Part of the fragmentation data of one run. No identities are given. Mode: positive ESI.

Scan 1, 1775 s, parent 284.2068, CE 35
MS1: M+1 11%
133.1637 <2>  239.1098 <100>  240.0540 <8>

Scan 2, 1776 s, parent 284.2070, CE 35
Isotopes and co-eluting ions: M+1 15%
133.1520 <2>  239.1808 <100>  240.2507 <8>

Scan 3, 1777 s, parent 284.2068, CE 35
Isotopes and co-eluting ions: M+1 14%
239.1383 <100>  240.2334 <9>

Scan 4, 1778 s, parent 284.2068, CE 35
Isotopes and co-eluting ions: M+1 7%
239.1755 <100>  240.1265 <9>

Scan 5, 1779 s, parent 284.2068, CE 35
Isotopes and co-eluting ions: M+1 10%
239.1145 <100>  240.1599 <8>

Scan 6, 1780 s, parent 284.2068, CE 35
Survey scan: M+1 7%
239.0834 <100>  240.1374 <9>

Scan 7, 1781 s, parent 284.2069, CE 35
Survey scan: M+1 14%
239.0949 <100>  240.1095 <8>

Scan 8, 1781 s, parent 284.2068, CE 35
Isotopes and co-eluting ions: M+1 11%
239.0991 <100>  240.1958 <7>

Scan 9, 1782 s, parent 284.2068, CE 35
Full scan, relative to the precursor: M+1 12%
239.0764 <100>  240.1987 <8>

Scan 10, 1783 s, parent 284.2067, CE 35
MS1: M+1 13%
239.1852 <100>  240.1228 <6>

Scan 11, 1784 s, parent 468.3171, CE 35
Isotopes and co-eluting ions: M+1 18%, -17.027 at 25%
271.1132 <9>  289.1024 <97>  450.8284 <100>

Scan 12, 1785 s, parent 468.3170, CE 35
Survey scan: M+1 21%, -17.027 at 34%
271.0999 <9>  289.0688 <97>  450.8742 <100>

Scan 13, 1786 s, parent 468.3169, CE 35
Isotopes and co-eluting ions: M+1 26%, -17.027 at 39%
271.1305 <8>  289.0699 <95>  450.8956 <100>

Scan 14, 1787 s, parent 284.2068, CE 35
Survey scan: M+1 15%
133.1451 <2>  239.1566 <100>  240.2252 <9>

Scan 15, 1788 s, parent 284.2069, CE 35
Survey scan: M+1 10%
239.1069 <100>  240.1542 <8>

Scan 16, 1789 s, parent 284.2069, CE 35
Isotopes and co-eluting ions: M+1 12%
239.0972 <100>  240.1917 <8>

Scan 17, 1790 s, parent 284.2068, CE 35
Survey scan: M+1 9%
239.1538 <100>  240.2202 <10>

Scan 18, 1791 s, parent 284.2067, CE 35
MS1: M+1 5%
239.1954 <100>  240.2151 <8>

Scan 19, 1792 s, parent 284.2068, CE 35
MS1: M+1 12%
239.1413 <100>  240.2207 <7>

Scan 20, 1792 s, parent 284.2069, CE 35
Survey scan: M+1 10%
239.1012 <100>  240.1405 <9>

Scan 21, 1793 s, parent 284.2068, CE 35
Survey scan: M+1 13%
239.1522 <100>  240.1363 <7>

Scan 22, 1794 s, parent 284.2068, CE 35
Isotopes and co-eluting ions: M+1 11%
239.1593 <100>  240.2092 <8>

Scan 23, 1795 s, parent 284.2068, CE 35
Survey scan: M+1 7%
239.1024 <100>  240.1590 <9>

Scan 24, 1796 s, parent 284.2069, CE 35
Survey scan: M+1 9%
239.1038 <100>  240.0635 <8>

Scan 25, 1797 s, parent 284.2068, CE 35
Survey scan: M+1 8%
239.0648 <100>  240.1130 <8>

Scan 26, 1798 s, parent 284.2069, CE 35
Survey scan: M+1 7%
239.1239 <100>  240.1816 <9>

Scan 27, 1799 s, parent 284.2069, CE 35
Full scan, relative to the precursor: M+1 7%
239.1479 <100>  240.1792 <8>

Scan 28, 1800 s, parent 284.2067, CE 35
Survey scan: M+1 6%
133.1318 <2>  239.1426 <100>  240.1907 <8>

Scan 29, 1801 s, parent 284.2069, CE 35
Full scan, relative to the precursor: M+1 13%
239.1839 <100>  240.1795 <7>

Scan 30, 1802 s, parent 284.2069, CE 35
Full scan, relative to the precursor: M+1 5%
239.0979 <100>  240.1840 <8>

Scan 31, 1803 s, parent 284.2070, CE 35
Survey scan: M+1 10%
239.0861 <100>  240.1168 <8>

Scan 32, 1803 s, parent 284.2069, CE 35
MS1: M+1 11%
239.1497 <100>  240.1456 <8>

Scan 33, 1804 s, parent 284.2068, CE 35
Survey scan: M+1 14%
239.1051 <100>  240.1871 <8>

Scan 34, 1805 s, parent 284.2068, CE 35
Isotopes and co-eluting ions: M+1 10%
239.1521 <100>  240.0975 <9>

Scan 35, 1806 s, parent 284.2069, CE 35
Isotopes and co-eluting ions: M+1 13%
239.0982 <100>  240.1118 <8>

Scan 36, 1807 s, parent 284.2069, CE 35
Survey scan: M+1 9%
239.1429 <100>  240.1084 <8>

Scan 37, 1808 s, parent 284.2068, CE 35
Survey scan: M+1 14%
239.1171 <100>  240.1804 <8>

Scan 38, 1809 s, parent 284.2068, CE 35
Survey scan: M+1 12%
133.0770 <2>  239.0862 <100>  240.0791 <9>

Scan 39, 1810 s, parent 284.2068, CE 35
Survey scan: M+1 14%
239.0886 <100>  240.1023 <9>

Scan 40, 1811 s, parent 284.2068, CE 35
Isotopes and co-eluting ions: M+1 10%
239.1442 <100>  240.2061 <9>

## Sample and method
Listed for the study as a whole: Lotus japonicus, blank sample
Acquired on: LTQ-FT (Thermo Fisher Scientific)
Run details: tissue: flower; ecotype: MG-20; organism: Lotus japonicus
Dataset: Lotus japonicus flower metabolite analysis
